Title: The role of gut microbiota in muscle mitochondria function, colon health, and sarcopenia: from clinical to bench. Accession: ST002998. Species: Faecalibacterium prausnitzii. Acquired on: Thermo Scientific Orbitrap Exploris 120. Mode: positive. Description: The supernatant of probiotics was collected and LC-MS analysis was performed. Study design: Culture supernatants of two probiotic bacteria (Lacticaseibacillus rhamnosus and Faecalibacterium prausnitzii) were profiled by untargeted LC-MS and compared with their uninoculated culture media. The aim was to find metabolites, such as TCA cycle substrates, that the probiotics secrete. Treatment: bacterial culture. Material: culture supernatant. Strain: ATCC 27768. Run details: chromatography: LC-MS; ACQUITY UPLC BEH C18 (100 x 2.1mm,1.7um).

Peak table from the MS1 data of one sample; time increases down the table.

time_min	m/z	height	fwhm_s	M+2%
0.27	536.2	2.9e6	2	-
0.27	702.2	2.6e6	2	-
0.27	680.5	2.5e6	3	-
0.27	628.2	2.4e6	2	-
0.27	610.2	2.4e6	2	-
0.27	776.2	2.0e6	2	-
0.27	736.5	1.5e6	2	-
0.27	162.1	1.5e6	3	-
0.27	554.2	1.4e6	2	-
0.27	850.2	1.4e6	3	-
0.27	684.2	1.2e6	3	-
0.27	852.2	1.0e6	3	-
0.27	612.2	8.7e5	2	19
0.27	924.3	8.3e5	3	-
0.27	242.0	7.6e5	2	-
0.27	926.3	6.8e5	4	-
0.27	556.2	5.0e5	2	-
0.27	998.3	4.2e5	4	-
0.27	539.2	2.7e5	4	-
0.28	322.2	2.8e6	2	15
0.28	406.2	2.7e6	2	-
0.28	301.2	2.3e6	2	-
0.28	708.5	2.1e6	3	-
0.28	241.1	1.9e6	2	-
0.28	305.2	1.6e6	2	-
0.28	346.2	1.6e6	2	-
0.28	418.2	1.2e6	3	-
0.28	434.3	1.1e6	2	-
0.28	255.1	1.1e6	2	-
0.28	371.1	9.7e5	3	-
0.28	758.2	4.5e5	3	-
0.28	410.3	2.8e5	2	-
0.28	223.1	2.6e5	2	-
0.28	401.2	2.4e5	4	-
0.30	421.3	2.6e6	3	-
0.30	354.3	2.3e6	2	-
0.30	376.3	2.1e6	3	-
0.30	318.2	1.9e6	2	-
0.30	244.2	1.8e6	3	-
0.30	339.3	1.6e6	2	-
